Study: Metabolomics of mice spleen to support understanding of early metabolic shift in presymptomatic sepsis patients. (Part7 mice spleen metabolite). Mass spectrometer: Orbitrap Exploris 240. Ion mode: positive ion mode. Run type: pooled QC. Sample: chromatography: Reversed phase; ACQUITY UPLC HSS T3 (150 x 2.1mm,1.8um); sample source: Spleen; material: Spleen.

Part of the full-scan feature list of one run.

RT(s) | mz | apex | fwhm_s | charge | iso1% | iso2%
414 | 352.166 | 9.6e5 | 3 | - | - | -
414 | 488.637 | 5.1e5 | 3 | - | - | -
414 | 364.223 | 4.9e5 | 4 | - | - | -
414 | 676.335 | 3.4e5 | 4 | - | - | -
415 | 331.163 | 1.6e6 | 3 | - | - | -
415 | 564.282 | 1.5e6 | 3 | - | - | -
415 | 547.266 | 1.5e6 | 3 | - | - | -
415 | 200.128 | 1.4e6 | 3 | - | - | -
415 | 274.137 | 7.8e5 | 3 | - | - | -
415 | 686.883 | 4.5e5 | 3 | 2 | 79 | -
415 | 411.201 | 4.4e5 | 3 | - | - | -
415 | 492.316 | 4.4e5 | 2 | - | - | -
415 | 389.218 | 4.0e5 | 4 | - | - | -
415 | 608.681 | 2.4e6 | 3 | 3 | 100 | -
415 | 553.360 | 8.4e5 | 3 | - | - | -
415 | 696.438 | 5.8e5 | 3 | - | - | -
415 | 548.326 | 5.4e5 | 3 | 3 | 82 | -
415 | 357.236 | 5.4e5 | 3 | - | - | -
415 | 348.723 | 4.6e5 | 3 | - | - | -
415 | 599.356 | 3.3e5 | 2 | - | - | -
416 | 865.635 | 2.2e6 | 3 | - | - | -
416 | 283.142 | 1.8e6 | 3 | - | - | -
416 | 72.081 | 1.4e6 | 3 | - | - | -
416 | 589.290 | 1.1e6 | 2 | - | - | -
416 | 848.430 | 8.8e5 | 3 | - | - | -
416 | 721.364 | 8.5e5 | 3 | 3 | 76 | -
416 | 721.530 | 8.0e5 | 4 | 3 | 77 | -
416 | 865.232 | 7.6e5 | 3 | - | - | -
416 | 147.121 | 7.3e5 | 3 | - | - | -
416 | 866.236 | 7.1e5 | 3 | - | - | -
416 | 848.027 | 6.3e5 | 3 | - | - | -
416 | 588.433 | 5.7e5 | 4 | - | - | -
416 | 373.245 | 3.9e5 | 5 | - | - | -
417 | 865.835 | 1.7e6 | 3 | - | - | -
417 | 842.629 | 1.7e6 | 3 | - | - | -
417 | 865.434 | 1.7e6 | 3 | - | - | -
417 | 842.830 | 1.4e6 | 3 | - | - | -
417 | 842.428 | 1.4e6 | 3 | - | - | -
417 | 866.035 | 1.0e6 | 3 | - | - | -
417 | 843.030 | 9.8e5 | 3 | - | - | -
417 | 825.222 | 9.1e5 | 3 | - | - | -
417 | 848.228 | 8.9e5 | 3 | - | - | -
417 | 679.345 | 8.9e5 | 3 | 1 | 40 | -
417 | 731.724 | 8.7e5 | 3 | 3 | 131 | -
417 | 825.022 | 7.7e5 | 3 | - | - | -
417 | 825.424 | 7.5e5 | 3 | - | - | -
417 | 843.232 | 7.0e5 | 3 | - | - | -
417 | 702.191 | 6.4e5 | 3 | 3 | 67 | -
417 | 701.327 | 6.1e5 | 3 | - | - | -
417 | 842.230 | 5.4e5 | 3 | - | - | -
417 | 825.628 | 3.8e5 | 3 | - | - | -
417 | 702.693 | 3.4e5 | 3 | - | - | -
417 | 706.858 | 3.3e5 | 3 | 3 | 87 | -
417 | 750.862 | 2.5e6 | 3 | 2 | 94 | -
417 | 608.324 | 2.0e6 | 3 | - | - | -
417 | 767.176 | 1.8e6 | 3 | - | - | -
417 | 613.742 | 1.6e6 | 3 | - | - | -
417 | 365.147 | 1.5e6 | 3 | - | - | -
417 | 766.925 | 1.5e6 | 3 | 2 | 80 | -
417 | 613.942 | 1.4e6 | 3 | - | - | -
417 | 500.911 | 1.1e6 | 3 | 3 | 98 | -
417 | 276.180 | 1.0e6 | 3 | - | - | -
417 | 766.673 | 9.4e5 | 3 | 1 | 48 | -
417 | 613.541 | 9.4e5 | 3 | - | - | -
417 | 773.131 | 9.0e5 | 3 | - | - | -
417 | 608.525 | 8.6e5 | 3 | - | - | -
417 | 614.142 | 7.5e5 | 3 | - | - | -
417 | 379.249 | 6.3e5 | 2 | - | - | -
417 | 772.881 | 6.0e5 | 3 | 2 | 97 | -
417 | 478.266 | 5.1e5 | 3 | - | - | -
417 | 498.804 | 4.6e5 | 5 | 2 | 46 | -
417 | 740.460 | 4.3e5 | 5 | - | - | -
417 | 84.462 | 4.1e5 | 3 | - | - | -
417 | 511.619 | 3.9e5 | 3 | - | - | -
417 | 408.251 | 3.7e5 | 3 | - | - | -
417 | 199.180 | 3.1e5 | 5 | - | - | -
418 | 607.722 | 2.2e6 | 3 | - | - | -
418 | 765.147 | 1.1e6 | 3 | 2 | 46 | -
418 | 764.897 | 9.3e5 | 3 | 2 | 99 | -
418 | 628.125 | 5.5e5 | 3 | - | - | -
418 | 628.325 | 5.4e5 | 3 | - | - | -
418 | 227.175 | 5.0e5 | 3 | - | - | -
418 | 790.650 | 3.7e5 | 3 | - | - | -
418 | 805.368 | 3.6e5 | 3 | 2 | 117 | -
418 | 115.075 | 3.5e5 | 5 | - | - | -
419 | 301.152 | 2.6e6 | 3 | 1 | 17 | -
419 | 247.111 | 2.5e6 | 3 | - | - | -
419 | 713.127 | 2.0e6 | 3 | 2 | 46 | -
419 | 437.274 | 1.5e6 | 3 | - | - | -
419 | 712.876 | 1.5e6 | 3 | 2 | 116 | -
419 | 529.921 | 1.3e6 | 4 | 3 | 91 | -
419 | 180.102 | 1.2e6 | 5 | - | - | -
419 | 570.703 | 7.1e5 | 3 | - | - | -
419 | 933.406 | 4.9e5 | 3 | - | - | -
419 | 933.227 | 4.4e5 | 4 | - | - | -
419 | 950.501 | 4.3e5 | 3 | - | - | -
419 | 570.903 | 4.3e5 | 3 | - | - | -
419 | 933.346 | 4.2e5 | 4 | - | - | -
419 | 557.333 | 3.6e5 | 5 | - | - | -
419 | 571.104 | 3.3e5 | 3 | - | - | -
419 | 821.337 | 2.8e5 | 3 | 2 | 74 | -
419 | 536.337 | 1.1e6 | 3 | - | - | -
419 | 311.142 | 9.1e5 | 3 | - | - | -
419 | 401.262 | 8.6e5 | 3 | - | - | -
419 | 682.336 | 8.1e5 | 3 | 2 | 87 | -
419 | 219.063 | 7.5e5 | 3 | - | - | -
419 | 933.287 | 6.6e5 | 3 | - | - | -
419 | 933.524 | 6.0e5 | 3 | - | - | -
419 | 933.466 | 5.8e5 | 3 | - | - | -
419 | 611.339 | 4.9e5 | 3 | - | - | -
419 | 622.532 | 3.8e5 | 4 | - | - | -
419 | 621.930 | 3.5e5 | 6 | - | - | -
420 | 777.411 | 1.8e6 | 3 | 2 | 59 | -
420 | 802.664 | 1.6e6 | 3 | 2 | 56 | -
420 | 802.916 | 1.4e6 | 3 | - | - | -
420 | 763.422 | 1.4e6 | 3 | 2 | 58 | -
420 | 777.161 | 1.2e6 | 3 | 2 | 137 | -
420 | 320.207 | 1.2e6 | 3 | - | - | -
420 | 763.171 | 1.0e6 | 3 | 2 | 115 | -
420 | 500.345 | 9.4e5 | 3 | - | - | -
420 | 610.938 | 9.2e5 | 3 | - | - | -
420 | 611.139 | 9.2e5 | 3 | - | - | -
420 | 382.210 | 8.7e5 | 3 | - | - | -
420 | 802.417 | 7.2e5 | 4 | 1 | 47 | -
420 | 622.418 | 6.7e5 | 3 | - | - | -
420 | 679.119 | 6.2e5 | 3 | - | - | -
420 | 622.130 | 6.1e5 | 3 | - | - | -
420 | 622.331 | 6.0e5 | 3 | - | - | -
420 | 185.165 | 4.9e5 | 5 | - | - | -
420 | 678.868 | 4.5e5 | 3 | 2 | 75 | -
420 | 231.170 | 3.9e5 | 3 | - | - | -
420 | 886.467 | 3.0e5 | 3 | - | - | -
421 | 352.166 | 8.6e5 | 3 | - | - | -
421 | 642.533 | 5.2e5 | 3 | - | - | -
421 | 299.110 | 4.4e5 | 3 | - | - | -
421 | 277.128 | 3.7e5 | 3 | - | - | -
421 | 324.190 | 3.7e5 | 4 | - | - | -
421 | 757.870 | 3.4e5 | 3 | 2 | 75 | -
421 | 874.970 | 2.0e6 | 3 | 2 | 103 | -
421 | 113.060 | 1.8e6 | 3 | - | - | -
421 | 318.181 | 1.5e6 | 3 | - | - | -
421 | 801.386 | 9.4e5 | 4 | 2 | 84 | -
421 | 219.123 | 9.4e5 | 3 | - | - | -
421 | 423.275 | 8.3e5 | 3 | 2 | 46 | -
421 | 81.930 | 6.0e5 | 2 | - | - | -
421 | 590.977 | 5.1e5 | 3 | 3 | 72 | -
421 | 783.468 | 4.7e5 | 3 | 3 | 136 | -
421 | 691.614 | 4.7e5 | 3 | 2 | 86 | -
421 | 772.384 | 4.5e5 | 3 | - | - | -
421 | 819.621 | 4.0e5 | 3 | - | - | -
421 | 77.039 | 3.8e5 | 3 | - | - | -
421 | 340.163 | 3.4e5 | 3 | - | - | -
421 | 514.371 | 3.0e5 | 4 | - | - | -
421 | 197.079 | 2.8e5 | 3 | - | - | -
421 | 77.095 | 2.8e5 | 3 | - | - | -
422 | 462.568 | 2.9e6 | 4 | 3 | 83 | -
422 | 747.856 | 2.1e6 | 3 | 2 | 88 | -
422 | 659.351 | 1.9e6 | 3 | - | - | -
422 | 659.551 | 1.5e6 | 3 | - | - | -
422 | 659.151 | 1.1e6 | 3 | - | - | -
422 | 747.421 | 1.1e6 | 3 | - | - | -
422 | 81.875 | 1.1e6 | 3 | - | - | -
422 | 747.219 | 9.7e5 | 3 | - | - | -
422 | 747.620 | 8.7e5 | 3 | - | - | -
422 | 704.339 | 8.7e5 | 3 | 2 | 69 | -
422 | 733.214 | 8.6e5 | 3 | - | - | -
422 | 733.012 | 8.0e5 | 3 | - | - | -
422 | 227.212 | 6.5e5 | 3 | - | - | -
422 | 659.952 | 6.2e5 | 3 | - | - | -
422 | 549.627 | 5.5e5 | 3 | - | - | -
422 | 774.816 | 5.4e5 | 3 | 2 | 57 | -
422 | 747.020 | 5.2e5 | 4 | - | - | -
422 | 691.864 | 5.2e5 | 3 | 2 | 51 | -
422 | 346.234 | 5.1e5 | 3 | - | - | -
422 | 727.756 | 4.7e5 | 3 | 3 | 116 | -
422 | 316.223 | 4.6e5 | 3 | - | - | -
422 | 720.309 | 4.2e5 | 3 | 2 | 82 | -
422 | 758.842 | 3.7e5 | 3 | 2 | 96 | -
422 | 81.986 | 3.7e5 | 3 | - | - | -
422 | 732.813 | 3.4e5 | 3 | - | - | -
422 | 819.424 | 3.3e5 | 3 | - | - | -
422 | 763.824 | 1.0e6 | 3 | 2 | 73 | -
422 | 659.751 | 9.6e5 | 3 | - | - | -
422 | 445.288 | 9.5e5 | 3 | - | - | -
422 | 378.239 | 6.7e5 | 3 | - | - | -
422 | 299.140 | 6.5e5 | 3 | - | - | -
422 | 767.753 | 5.6e5 | 3 | 3 | 111 | -
422 | 778.432 | 5.5e5 | 3 | 3 | 145 | -
422 | 829.431 | 5.4e5 | 3 | - | - | -
422 | 819.976 | 4.7e5 | 3 | 2 | 114 | -
422 | 376.224 | 4.1e5 | 8 | - | - | -
422 | 549.793 | 4.0e5 | 3 | - | - | -
422 | 763.323 | 3.2e5 | 3 | - | - | -
422 | 212.176 | 2.8e5 | 3 | - | - | -
423 | 479.229 | 9.8e5 | 3 | 1 | 24 | -
423 | 276.126 | 6.8e5 | 3 | - | - | -
423 | 111.117 | 4.9e5 | 2 | - | - | -
423 | 803.762 | 3.8e5 | 3 | - | - | -
423 | 69.070 | 3.8e5 | 2 | - | - | -
423 | 803.863 | 3.7e5 | 4 | - | - | -
423 | 802.386 | 3.7e5 | 3 | - | - | -
423 | 803.960 | 3.6e5 | 2 | - | - | -
423 | 501.211 | 3.4e5 | 3 | - | - | -
423 | 967.519 | 3.0e5 | 3 | - | - | -
423 | 141.091 | 3.0e5 | 6 | - | - | -
423 | 730.876 | 2.9e5 | 4 | - | - | -
424 | 467.301 | 9.3e5 | 3 | 2 | 48 | -
424 | 342.238 | 9.1e5 | 5 | - | - | -
424 | 203.121 | 5.8e5 | 3 | - | - | -
424 | 730.785 | 5.1e5 | 5 | - | - | -
424 | 364.233 | 4.6e5 | 3 | - | - | -
424 | 803.664 | 3.6e5 | 5 | - | - | -
424 | 213.110 | 3.5e5 | 3 | - | - | -
424 | 630.929 | 2.2e6 | 3 | - | - | -
424 | 631.129 | 1.7e6 | 3 | - | - | -
424 | 631.330 | 1.2e6 | 3 | - | - | -
424 | 630.728 | 1.1e6 | 3 | - | - | -
424 | 311.142 | 1.1e6 | 3 | - | - | -
424 | 631.530 | 5.4e5 | 3 | - | - | -
424 | 793.904 | 4.3e5 | 3 | - | - | -
424 | 453.344 | 4.1e5 | 3 | - | - | -
425 | 443.323 | 1.2e6 | 2 | - | - | -
425 | 766.057 | 1.1e6 | 3 | - | - | -
425 | 705.224 | 1.1e6 | 4 | 1 | 49 | -
425 | 769.608 | 1.0e6 | 3 | - | - | -
425 | 489.315 | 9.6e5 | 3 | 2 | 52 | -
425 | 765.889 | 7.4e5 | 3 | 3 | 106 | -
425 | 919.066 | 6.6e5 | 3 | - | - | -
425 | 881.978 | 6.2e5 | 3 | - | - | -
425 | 918.866 | 5.8e5 | 3 | - | - | -
425 | 919.267 | 5.6e5 | 3 | - | - | -
425 | 766.390 | 5.1e5 | 3 | - | - | -
425 | 919.469 | 3.9e5 | 3 | - | - | -
425 | 751.551 | 3.9e5 | 3 | - | - | -
425 | 901.661 | 3.6e5 | 3 | - | - | -
425 | 769.788 | 3.2e5 | 3 | - | - | -
425 | 705.558 | 3.1e5 | 3 | - | - | -
425 | 918.667 | 3.0e5 | 3 | 1 | 78 | -
425 | 851.159 | 2.8e5 | 3 | - | - | -
425 | 751.385 | 2.8e5 | 3 | 3 | 102 | -
426 | 769.243 | 2.8e6 | 3 | 1 | 25 | 21
426 | 846.066 | 2.3e6 | 4 | 1 | 10 | 14
426 | 769.061 | 2.3e6 | 3 | - | - | -
426 | 769.335 | 2.3e6 | 3 | 1 | 46 | 19
426 | 845.966 | 2.2e6 | 5 | - | - | -
426 | 769.152 | 2.2e6 | 4 | 1 | 13 | 25
426 | 846.167 | 1.8e6 | 5 | 1 | 21 | 21
426 | 769.425 | 1.8e6 | 3 | 1 | 64 | 24
426 | 845.866 | 1.8e6 | 3 | 2 | 69 | -
426 | 845.766 | 1.5e6 | 3 | 2 | 77 | -
426 | 770.517 | 1.4e6 | 3 | - | - | -
426 | 768.970 | 1.4e6 | 3 | - | - | -
426 | 770.609 | 1.2e6 | 3 | - | - | -
426 | 769.516 | 1.0e6 | 3 | - | - | -
426 | 705.057 | 9.9e5 | 3 | 3 | 76 | -
426 | 705.140 | 9.4e5 | 4 | 3 | 68 | -
426 | 768.879 | 8.2e5 | 3 | 1 | 31 | 68
426 | 578.298 | 8.2e5 | 3 | 1 | 36 | -
426 | 846.467 | 8.2e5 | 4 | 1 | 74 | -
426 | 770.790 | 7.7e5 | 3 | - | - | -
426 | 706.392 | 7.6e5 | 3 | - | - | -
426 | 770.699 | 7.6e5 | 3 | - | - | -
426 | 484.313 | 7.6e5 | 3 | - | - | -
426 | 847.369 | 6.8e5 | 3 | 1 | 55 | -
426 | 704.973 | 6.5e5 | 3 | 3 | 179 | -
426 | 847.268 | 6.1e5 | 3 | 1 | 84 | -
426 | 771.060 | 5.9e5 | 3 | - | - | -
426 | 706.308 | 5.9e5 | 3 | - | - | -
426 | 847.568 | 5.8e5 | 3 | 2 | 57 | -
426 | 772.515 | 5.8e5 | 3 | - | - | -
426 | 358.270 | 5.7e5 | 4 | - | - | -
426 | 939.739 | 5.7e5 | 3 | 3 | 131 | -
426 | 706.475 | 5.5e5 | 3 | - | - | -
426 | 86.096 | 5.3e5 | 5 | - | - | -
426 | 506.295 | 4.7e5 | 3 | - | - | -
426 | 770.970 | 4.7e5 | 3 | - | - | -
426 | 845.667 | 4.6e5 | 3 | 1 | 77 | 102
426 | 706.559 | 4.2e5 | 3 | - | - | -
426 | 847.966 | 3.9e5 | 3 | - | - | -
426 | 846.567 | 3.9e5 | 3 | 2 | 57 | -
426 | 819.148 | 3.9e5 | 4 | - | - | -
426 | 769.696 | 3.8e5 | 3 | - | - | -
426 | 774.053 | 3.8e5 | 3 | - | - | -
426 | 819.247 | 3.4e5 | 4 | - | - | -
426 | 773.963 | 3.2e5 | 4 | - | - | -
426 | 704.890 | 3.2e5 | 3 | - | - | -
426 | 281.184 | 2.3e6 | 5 | 1 | 15 | -
426 | 600.280 | 7.9e5 | 3 | 1 | 38 | -
426 | 939.852 | 7.6e5 | 4 | 3 | 85 | -
426 | 88.022 | 7.5e5 | 3 | - | - | -
426 | 806.168 | 6.8e5 | 3 | 2 | 50 | -
426 | 721.424 | 4.5e5 | 2 | - | - | -
426 | 939.627 | 4.3e5 | 4 | 3 | 248 | -
426 | 805.918 | 4.1e5 | 3 | 2 | 157 | -
426 | 819.048 | 3.7e5 | 3 | - | - | -
426 | 778.060 | 3.7e5 | 3 | - | - | -
426 | 167.107 | 3.6e5 | 24 | - | - | -
426 | 774.144 | 3.3e5 | 4 | - | - | -
426 | 722.092 | 2.8e5 | 3 | - | - | -
427 | 241.204 | 2.3e6 | 3 | 2 | 34 | -
427 | 511.328 | 9.2e5 | 3 | 2 | 52 | -
427 | 228.232 | 7.3e5 | 3 | - | - | -
428 | 344.254 | 2.7e6 | 3 | 1 | 18 | -
428 | 852.693 | 1.9e6 | 3 | 2 | 62 | -
428 | 852.944 | 1.8e6 | 3 | - | - | -
428 | 366.236 | 1.1e6 | 3 | - | - | -
428 | 533.341 | 8.4e5 | 3 | 2 | 51 | -
428 | 682.356 | 7.4e5 | 3 | - | - | -
428 | 682.557 | 7.0e5 | 3 | - | - | -
428 | 682.757 | 4.6e5 | 3 | - | - | -
428 | 159.065 | 2.4e6 | 4 | 1 | 8 | -
428 | 627.688 | 1.9e6 | 3 | 3 | 87 | -
428 | 852.442 | 8.9e5 | 3 | 1 | 57 | -
428 | 219.138 | 8.9e5 | 3 | - | - | -
428 | 301.162 | 4.8e5 | 3 | - | - | -
428 | 593.328 | 4.7e5 | 3 | - | - | -
428 | 269.136 | 2.8e5 | 5 | - | - | -
429 | 768.393 | 2.8e6 | 3 | - | - | -
429 | 768.727 | 1.8e6 | 3 | - | - | -
429 | 922.271 | 1.1e6 | 3 | - | - | -
429 | 229.227 | 1.0e6 | 2 | - | - | -
429 | 753.720 | 7.6e5 | 3 | 3 | 105 | -
429 | 904.262 | 7.5e5 | 3 | - | - | -
429 | 555.354 | 7.1e5 | 3 | 2 | 65 | -
429 | 552.843 | 6.6e5 | 2 | 2 | 57 | -
429 | 922.470 | 6.0e5 | 3 | - | - | -
429 | 335.134 | 5.9e5 | 3 | - | - | -
429 | 373.090 | 5.7e5 | 3 | - | - | -
429 | 780.441 | 5.7e5 | 3 | 2 | 65 | -
429 | 697.898 | 5.2e5 | 3 | - | - | -
429 | 366.176 | 4.6e5 | 3 | - | - | -
429 | 921.469 | 4.3e5 | 4 | - | - | -
429 | 229.143 | 4.3e5 | 3 | - | - | -
429 | 169.122 | 3.3e5 | 7 | - | - | -
429 | 780.067 | 3.1e5 | 5 | - | - | -
429 | 780.189 | 3.1e5 | 4 | 2 | 141 | -
430 | 768.225 | 2.0e6 | 3 | 3 | 117 | -
430 | 921.870 | 1.9e6 | 3 | - | - | -
430 | 922.070 | 1.5e6 | 3 | - | - | -
430 | 332.197 | 1.4e6 | 3 | 1 | 20 | -
430 | 921.669 | 1.3e6 | 3 | - | - | -
430 | 753.887 | 1.1e6 | 3 | - | - | -
430 | 768.058 | 8.1e5 | 3 | - | - | -
430 | 904.663 | 7.4e5 | 3 | - | - | -
430 | 754.221 | 7.0e5 | 3 | - | - | -
430 | 577.367 | 6.8e5 | 3 | 2 | 66 | -
430 | 904.463 | 6.4e5 | 3 | - | - | -
430 | 904.864 | 5.2e5 | 3 | - | - | -
430 | 88.076 | 4.4e5 | 112 | - | - | -
430 | 354.179 | 4.1e5 | 3 | - | - | -
430 | 241.141 | 3.7e5 | 3 | - | - | -
430 | 830.257 | 3.5e5 | 3 | 2 | 73 | -
430 | 780.233 | 3.4e5 | 5 | - | - | -
430 | 753.553 | 3.1e5 | 3 | 1 | 63 | -
430 | 173.117 | 3.0e5 | 4 | - | - | -
430 | 536.342 | 8.7e5 | 3 | - | - | -
430 | 811.249 | 5.3e5 | 3 | - | - | -
430 | 321.131 | 4.8e5 | 3 | - | - | -
430 | 223.130 | 4.7e5 | 4 | - | - | -
430 | 107.085 | 4.4e5 | 6 | - | - | -
430 | 830.355 | 3.9e5 | 3 | - | - | -
430 | 755.053 | 3.3e5 | 4 | - | - | -
430 | 615.340 | 3.3e5 | 3 | - | - | -
430 | 755.235 | 3.3e5 | 3 | - | - | -
430 | 973.497 | 3.2e5 | 3 | - | - | -
431 | 599.380 | 6.1e5 | 3 | 2 | 56 | -
431 | 378.239 | 4.7e5 | 3 | - | - | -
431 | 973.298 | 4.0e5 | 3 | - | - | -
431 | 830.456 | 3.9e5 | 3 | - | - | -
431 | 811.083 | 3.6e5 | 3 | 3 | 125 | -
431 | 695.357 | 3.3e5 | 3 | - | - | -
431 | 811.584 | 2.9e5 | 3 | - | - | -
432 | 805.683 | 6.3e5 | 3 | 2 | 56 | -
432 | 805.433 | 4.6e5 | 3 | 2 | 157 | -
432 | 621.393 | 4.2e5 | 3 | - | - | -
432 | 644.747 | 3.4e5 | 3 | - | - | -
433 | 251.185 | 2.6e6 | 5 | 1 | 15 | -
433 | 472.303 | 7.0e5 | 3 | - | - | -
433 | 273.167 | 6.6e5 | 5 | - | - | -
433 | 782.422 | 5.5e5 | 3 | 3 | 166 | -
433 | 643.407 | 3.8e5 | 3 | - | - | -
433 | 117.091 | 3.4e5 | 5 | - | - | -
434 | 331.142 | 1.0e6 | 3 | - | - | -
434 | 233.115 | 3.5e5 | 3 | - | - | -
434 | 327.170 | 1.2e6 | 3 | - | - | -
434 | 177.112 | 1.1e6 | 3 | - | - | -
434 | 687.433 | 4.3e5 | 2 | - | - | -
434 | 101.060 | 3.8e5 | 8 | - | - | -
434 | 637.429 | 3.3e5 | 3 | - | - | -
435 | 332.197 | 2.1e6 | 3 | - | - | -
435 | 155.047 | 1.5e6 | 3 | - | - | -
435 | 103.039 | 1.1e6 | 3 | - | - | -
435 | 199.094 | 9.4e5 | 4 | - | - | -
435 | 354.179 | 8.4e5 | 3 | - | - | -
435 | 127.015 | 5.7e5 | 3 | - | - | -
435 | 366.181 | 4.6e5 | 3 | - | - | -
436 | 88.022 | 1.1e6 | 3 | - | - | -
436 | 179.107 | 8.8e5 | 5 | - | - | -
436 | 163.061 | 8.0e5 | 3 | - | - | -
436 | 181.071 | 6.8e5 | 4 | - | - | -
